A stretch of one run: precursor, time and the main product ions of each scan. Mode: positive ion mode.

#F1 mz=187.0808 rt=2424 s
100.9573(10000)
159.8925(3008)
112.9639(2598)
129.9613(2484)
145.0021(2244)
102.0356(2081)
102.9507(2068)
161.9212(1957)
144.8642(1680)
116.9659(1560)
180.9137(1511)
103.9545(1399)
101.9629(950)
113.0024(859)
124.9584(740)
126.9354(671)
117.9053(615)
160.8596(615)

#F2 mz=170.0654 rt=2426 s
104.9380(10000)
142.0637(7847)
118.9537(7065)
117.9516(6929)
100.9555(4805)
128.9490(2469)
143.1095(2280)
110.0240(2275)
117.1303(1891)
160.0268(1764)
124.1009(1713)

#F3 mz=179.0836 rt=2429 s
101.0193(10000)
103.0154(5640)
102.9554(3110)
107.0717(1964)
161.9271(1553)
142.9323(1292)
100.9610(1057)
138.9445(918)
119.0220(884)
144.9373(839)
122.9593(706)
105.0606(557)
126.9389(488)
100.9310(449)
119.9235(377)
108.0830(372)
124.9647(281)
102.0149(237)

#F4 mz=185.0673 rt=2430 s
100.9581(10000)
102.8945(8032)
170.8920(6279)
128.9635(3733)
110.9681(2629)
104.9720(2527)
122.9474(2256)
111.9680(2235)
142.9407(2224)
157.8974(1840)
102.9375(1721)
138.9076(1208)
122.9751(1188)
112.9176(1147)
166.9224(1102)
142.0011(986)
117.9936(949)
101.0290(767)

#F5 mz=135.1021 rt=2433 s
121.0899(10000)
100.9557(6323)
120.9677(4756)
106.0575(2734)

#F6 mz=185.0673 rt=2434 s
101.9644(10000)
100.9593(8398)
140.9497(2484)
127.0632(1224)
138.9432(1049)
144.9357(1032)
102.9341(967)
126.9377(829)
123.1299(787)
109.0947(451)

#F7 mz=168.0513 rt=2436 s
102.9568(10000)
160.9196(5273)
128.9661(3157)
105.0291(2783)
100.9551(1478)
129.1011(1357)
103.0146(828)
164.0846(789)
109.1362(786)

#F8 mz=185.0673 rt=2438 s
100.9591(10000)
132.9122(3882)
102.9465(3218)
106.9599(1360)
102.8880(835)
135.1057(771)
158.1414(615)
123.9429(585)
145.0010(519)
112.0979(413)

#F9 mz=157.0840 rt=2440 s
102.9491(10000)
100.0755(8228)
116.9771(7285)
115.9228(4116)

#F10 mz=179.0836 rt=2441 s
103.0141(10000)
101.0183(9468)
120.0747(3152)
102.0183(2856)
120.9388(2382)
114.9075(1676)
100.9415(1406)
125.9329(1058)
110.9470(1022)
104.0060(966)
106.0640(952)
108.0812(933)
101.9340(699)
101.9497(594)
103.9435(559)
162.0667(512)
152.0630(507)
106.0193(326)

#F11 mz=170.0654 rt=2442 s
152.8988(10000)
142.9312(8608)
132.9495(8555)
141.9120(6445)
102.9578(2418)
103.9714(2096)
157.0805(1918)
100.9370(1887)
120.9694(1497)
139.9234(1116)
152.9937(997)
152.9535(938)
117.8609(909)

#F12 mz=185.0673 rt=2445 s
100.9606(10000)
126.9337(5249)
144.9288(3914)
142.9128(3516)
106.9638(3274)
102.9571(2556)
134.9743(2556)
128.9583(2308)
132.9227(1442)
104.9557(1031)
161.8195(959)
120.9523(716)
124.9568(703)
115.0501(649)
105.9138(640)

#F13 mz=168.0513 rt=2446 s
113.9631(10000)
100.9503(3545)
130.9606(2147)
104.9453(1934)
136.8169(1541)
110.9365(1398)
142.1131(1357)
130.8706(1070)
162.9160(1044)
140.8471(1033)
107.9795(1024)

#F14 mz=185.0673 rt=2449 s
123.0780(10000)
131.9101(7251)
103.9509(7222)
100.9589(6997)
122.9455(5752)
150.9505(5210)
141.9337(4912)
104.9586(2876)
140.9536(1409)
128.0957(1384)
178.2282(1176)
123.8584(972)
131.9624(961)
114.1276(900)
120.9562(887)

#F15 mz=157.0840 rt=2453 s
121.9476(10000)
113.9574(4832)
121.9829(2050)
101.0227(1063)
105.0376(945)
122.0804(866)
128.1120(855)

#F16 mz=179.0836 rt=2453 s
101.0182(10000)
103.0143(6147)
104.0060(2661)
138.9055(2272)
142.9321(2025)
134.8879(1854)
116.9249(1617)
106.9875(1121)
132.9620(967)
169.9307(837)
110.0031(815)
124.9894(706)
107.0502(684)
149.9943(670)
146.0999(618)
104.9499(590)
161.9412(448)
102.0126(424)

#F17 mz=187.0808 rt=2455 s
103.9561(10000)
119.8975(9038)
100.9612(6880)
140.9308(5845)
160.9223(5166)
100.9245(4407)
146.9337(3584)
108.9626(3201)
101.9616(2258)

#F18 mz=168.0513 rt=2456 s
130.9593(10000)
104.9517(5679)
105.0344(5269)
103.0480(5142)
128.9285(4041)
132.8961(2114)
102.9697(2087)
130.1416(1991)
109.9664(1813)
162.9154(1560)

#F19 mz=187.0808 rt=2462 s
100.9542(10000)
110.9701(4880)
126.9379(3899)
144.9326(3306)
158.0602(2401)
154.0724(2289)
124.9288(2081)
167.1936(1694)
106.9614(1686)
127.1558(1235)
124.9633(1125)
122.9586(1055)
136.9288(895)

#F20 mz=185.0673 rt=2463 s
100.9573(10000)
122.9372(1649)
104.9539(1620)
108.0075(1570)
103.0322(1464)
173.8934(1116)
128.9269(861)
128.9568(715)
146.9564(619)
126.9677(539)
126.9265(381)
108.0642(359)
134.1581(320)
154.1211(274)
118.9515(254)
101.0821(234)

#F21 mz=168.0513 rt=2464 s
100.9525(10000)
122.9473(5171)
129.9644(2915)
130.9028(2712)
110.0594(1033)
129.9958(979)
120.9630(626)
117.8680(619)
115.9555(613)
150.1136(613)

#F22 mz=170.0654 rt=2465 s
100.9590(10000)
156.8848(7905)
129.9621(3015)
130.9602(1498)
123.9363(1447)
102.9501(1343)
168.1572(685)
107.0358(676)

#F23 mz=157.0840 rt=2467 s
103.9521(10000)
101.0170(9199)
117.0540(4331)
152.9292(4231)
141.9334(3232)
117.0872(1271)
112.9433(663)
135.1588(607)

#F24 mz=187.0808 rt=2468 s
100.9558(10000)
108.9605(4617)
102.9591(4297)
104.9273(2654)
130.9427(2329)
132.9004(1974)
111.9361(1641)
144.9217(1519)
178.9315(1248)
133.1772(1104)
100.8553(1066)
106.0569(1031)
105.1020(924)
103.9560(889)
116.0821(768)
174.8591(696)
157.8911(580)
102.9958(560)

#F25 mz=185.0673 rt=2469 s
100.9573(10000)
104.9274(4216)
131.9126(4011)
121.9519(1603)
120.9549(1562)
104.9957(1508)
108.8592(1129)
112.9672(923)
142.9152(812)
117.1560(529)
103.0114(478)
159.9125(415)
105.0828(334)
102.9565(311)
102.0107(305)

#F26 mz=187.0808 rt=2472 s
103.9570(10000)
100.9549(8428)
153.9279(3896)
120.9693(3584)
102.9632(3362)
112.9678(3311)
158.8938(3008)
124.9528(2494)
141.8898(1925)
170.9228(1477)
181.9987(1284)
179.9373(1174)
182.0234(1003)
104.0018(916)

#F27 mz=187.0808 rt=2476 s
100.9554(10000)
142.9202(3782)
116.9924(2273)
101.0250(1660)
102.9662(1598)
103.9566(1365)
113.9055(1248)
129.0084(1137)
164.9285(795)
128.0488(687)
114.9069(562)
183.9001(513)
101.0746(493)
130.0155(421)
131.8448(419)
130.9530(418)
112.9669(382)
159.9027(380)

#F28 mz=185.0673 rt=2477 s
100.9546(10000)
142.9282(3652)
122.9488(3315)
120.9484(2422)
157.8972(2023)
130.0779(1974)
142.9613(1948)
124.0165(1512)
103.0120(862)
102.9506(709)
101.0018(687)
172.8984(583)
158.8889(571)
129.9663(569)
123.0837(381)
125.0400(378)
108.1319(375)
173.9970(374)

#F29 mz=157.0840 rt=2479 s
102.9526(10000)
100.9667(5532)
122.9486(1718)
134.8653(1204)
144.1822(1128)
121.0273(1114)
101.0222(942)
131.1097(864)
120.0093(685)

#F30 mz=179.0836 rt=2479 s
101.0180(10000)
103.0135(6025)
102.9499(2389)
102.0231(1644)
147.0972(1139)
102.0961(905)
112.0289(854)
140.9329(809)
114.9514(805)
106.9861(570)
126.9449(517)
104.9677(517)
122.9400(482)
105.0647(479)
104.9973(438)
114.9135(418)
104.9409(374)
100.9466(332)

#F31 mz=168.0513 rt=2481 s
153.9029(10000)
160.9178(4761)
128.9548(3008)
108.8457(1209)
163.0104(1125)
161.0993(1113)

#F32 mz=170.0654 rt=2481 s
155.8792(10000)
120.9509(8350)
101.9540(7295)
128.9574(4502)
104.9700(3730)
103.9617(3501)
102.9579(3101)
128.8386(2428)
105.1209(1854)
155.9337(1490)
140.9312(1418)
145.8231(1306)
105.1422(1279)
164.0573(916)

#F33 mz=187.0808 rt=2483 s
102.9533(10000)
130.9582(6040)
146.9307(3960)
131.9007(3926)
100.9553(3848)
124.9722(2295)
126.9362(1699)
104.9559(1665)
150.9457(1198)
181.2290(1189)
154.1000(1034)
104.9965(872)
174.8913(802)

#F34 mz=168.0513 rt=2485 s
133.0106(10000)
128.9623(3276)
100.9517(2610)
117.0305(881)

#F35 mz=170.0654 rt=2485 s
100.9551(10000)
102.0091(6279)
102.9582(5703)
101.9540(3481)
104.0497(2566)
150.8643(979)

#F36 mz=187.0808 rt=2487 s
100.9594(10000)
126.9387(6177)
120.9630(6021)
102.9598(4255)
174.8758(3862)
168.0717(3450)
130.9549(3245)
173.8907(3159)
104.9286(2788)
109.0831(2423)
139.9258(2362)
124.9354(1703)
101.9570(1248)
103.9544(963)
148.9279(885)
146.9104(834)
165.9124(759)

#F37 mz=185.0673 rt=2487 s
100.9588(10000)
106.9579(2708)
102.9410(2642)
102.0111(2040)
120.9525(2000)
108.0536(1646)
121.9517(1418)
124.9365(1179)
143.9327(965)
103.9571(890)
101.1195(778)
104.9207(774)
101.9584(519)
101.0048(354)
101.0858(353)
101.9751(347)
144.9196(310)
124.9779(246)

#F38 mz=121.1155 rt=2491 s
106.0652(10000)
107.0742(2065)

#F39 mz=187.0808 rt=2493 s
100.9553(10000)
142.9192(5068)
102.9498(2720)
101.9711(2708)
112.9165(2147)
128.9642(2095)
126.0347(2070)
104.9573(2068)
101.0185(1740)
180.9361(1448)
162.9820(1003)
144.9197(873)
147.1469(667)
122.9372(662)
140.0713(520)
160.9649(497)
120.8322(455)
112.0350(439)

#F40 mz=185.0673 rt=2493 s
100.9565(10000)
101.9496(3352)
132.9647(1311)
116.9698(1277)
102.9941(974)
123.9423(765)
173.8776(692)
142.9352(424)
122.9743(370)
144.0582(340)

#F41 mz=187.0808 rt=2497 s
100.9544(10000)
130.9582(5913)
154.8847(5601)
113.9484(5493)
126.9560(4355)
128.9601(4172)
102.9634(3662)
158.8801(3501)
108.9660(2852)
100.9896(2229)
101.9565(1725)
142.0590(1311)
102.0279(1202)
154.9694(1112)
103.0536(1020)
157.8882(938)
142.9341(932)
103.9644(847)

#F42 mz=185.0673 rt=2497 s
100.9555(10000)
132.9142(3218)
101.9644(2632)
104.9384(2306)
109.9493(2209)
122.9355(2173)
105.9570(1517)
105.0123(1292)
120.9467(826)
116.9258(800)
101.0405(526)
154.9065(455)
124.0498(425)
182.9978(423)
180.0615(403)
105.0417(387)

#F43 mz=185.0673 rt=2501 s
102.9331(10000)
100.9613(8843)
126.9656(7910)
130.0645(6255)
128.9554(4014)
122.9434(3848)
114.9677(3608)
132.9147(3293)
139.9239(2949)
104.9289(1923)
123.9355(1606)
128.8687(1367)
142.9280(1294)
176.8177(983)
121.9418(903)
120.9815(900)

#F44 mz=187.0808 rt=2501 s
100.9562(10000)
103.9532(5635)
160.9167(2566)
132.0838(2496)
144.9377(2328)
103.0199(1997)
104.9721(1910)
128.9640(1890)
102.9521(1681)
106.9627(1460)
101.9740(1103)
102.9943(1071)
112.9855(953)
124.8417(836)
142.9307(735)
154.2034(587)
117.9861(540)

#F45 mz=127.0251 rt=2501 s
111.2336(10000)
112.3646(9253)
104.5276(8926)
120.8778(7373)

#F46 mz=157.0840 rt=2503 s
102.9526(10000)
100.9455(5381)
117.0583(3926)
143.9339(3833)
101.0136(2585)
104.9560(1578)
143.9714(1000)
115.0573(750)
100.0340(634)

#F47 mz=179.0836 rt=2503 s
101.0170(10000)
103.0135(2891)
100.9237(1187)
162.9262(1009)
145.9625(895)
102.0132(466)
108.0529(397)
102.9520(391)
143.9757(311)
120.9664(302)
109.0565(211)

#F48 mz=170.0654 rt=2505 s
107.9191(10000)
112.9660(7754)
102.9457(6860)
104.9723(5991)
102.0119(3757)
130.9566(2993)
106.0700(1666)
131.9049(1439)
147.1306(1204)
128.9630(1046)
143.0739(920)
144.9392(713)
102.1305(564)

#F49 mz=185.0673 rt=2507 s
100.9580(10000)
102.9476(5151)
130.9535(1956)
127.9837(1412)
156.9449(1115)
116.9690(889)
107.1145(805)
126.8653(754)
132.9627(555)
127.0386(518)
155.9763(447)
104.8794(413)
134.8813(395)
179.1388(381)
101.0977(379)
104.1412(377)
151.9147(361)
132.9920(360)

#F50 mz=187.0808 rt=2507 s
100.9535(10000)
102.9542(3735)
108.9596(3577)
102.9912(2184)
128.9619(2170)
131.9315(1293)
160.9216(1197)
106.8957(1107)
110.0155(1089)
122.9294(784)
103.0270(703)
126.9451(600)
100.9998(427)
101.9570(394)
181.9166(361)
101.0746(357)
179.9365(290)

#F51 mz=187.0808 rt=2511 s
103.9512(10000)
100.9529(8594)
102.9492(6289)
129.9548(5317)
116.9763(4988)
104.8898(4746)
128.9526(4558)
144.9336(3774)
105.9674(3528)
131.9844(1765)
108.9311(1573)
179.0469(1537)
131.9533(1327)

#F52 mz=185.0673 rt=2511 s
100.9577(10000)
114.9703(3887)
128.9613(2910)
142.9299(2184)
102.9613(2177)
115.0566(1952)
104.9507(1238)
101.0139(937)
107.1193(642)
115.1055(605)
120.9456(593)
131.8892(565)
129.0163(433)
182.1779(381)
101.0976(339)
148.0655(311)

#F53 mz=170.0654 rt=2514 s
122.9603(10000)
100.9632(6118)
102.9617(5806)
132.8955(2559)
110.9584(2539)
131.9112(2296)
102.0441(1360)
108.9572(1189)
165.1569(850)
142.9207(767)
151.0880(693)

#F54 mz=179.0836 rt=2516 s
101.0172(10000)
103.0148(2827)
102.9443(1663)
130.9555(1148)
106.9656(784)
144.9371(711)
120.9497(692)
144.0166(387)
101.9718(380)
107.9668(323)
136.8705(285)
101.1361(229)
115.0142(215)

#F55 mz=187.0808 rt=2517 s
100.9542(10000)
158.9013(3269)
105.0187(3242)
120.9661(3010)
100.9259(2739)
138.9097(2153)
182.8988(1793)
122.9486(1490)
160.9163(1198)
114.9103(1191)
146.0620(1013)
105.9324(838)
119.0830(657)
123.9479(656)
127.0744(617)

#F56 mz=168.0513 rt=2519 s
101.0393(10000)
102.9576(8379)
100.9625(5508)
160.9198(3926)
133.0262(3196)
129.0247(2117)
157.9548(1233)
109.9141(1226)

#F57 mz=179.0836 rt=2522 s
101.0169(10000)
103.0120(4724)
160.9179(1388)
106.9858(1273)
161.9202(1168)
119.9517(1142)
102.9453(1138)
102.0221(1036)
100.9566(1003)
104.9503(695)
116.9932(665)
108.9615(646)
122.0491(525)
107.0854(320)
101.1384(256)
152.0564(227)
100.8940(219)
103.1338(212)

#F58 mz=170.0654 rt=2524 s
100.9528(10000)
100.9255(5288)
132.9042(3691)
127.0497(2871)
101.9365(2245)
122.9579(2035)
104.9506(1917)
127.1029(923)
141.8333(853)
101.0111(776)
127.9223(648)
159.9223(638)
123.1328(615)
114.0311(565)
101.0401(546)
114.9268(546)

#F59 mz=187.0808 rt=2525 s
100.9582(10000)
106.9686(9858)
154.9129(4121)
108.9176(4092)
128.9589(2256)
142.9533(1796)
131.9583(1742)
152.8762(1285)
107.0951(1061)
105.1082(1057)
121.8514(996)
122.0054(898)
157.0515(853)
109.9526(810)
177.9456(809)

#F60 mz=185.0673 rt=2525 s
100.9578(10000)
108.9626(4211)
102.9645(4153)
104.9548(3218)
122.9434(2450)
123.9200(2444)
125.9368(1991)
103.9507(1639)
120.9536(1433)
112.9628(1187)
119.9615(877)
169.9109(836)
104.0024(717)
149.9498(645)
101.0049(585)
113.9783(540)

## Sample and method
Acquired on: 6530 QTOF/MS
Run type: blank
Data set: sildenafil citrate in vitro metabolism data at human, rat, mouse, monkey, dog microsome
Keywords: sildenafil, liver microsome, metabolite, metabolism
MassIVE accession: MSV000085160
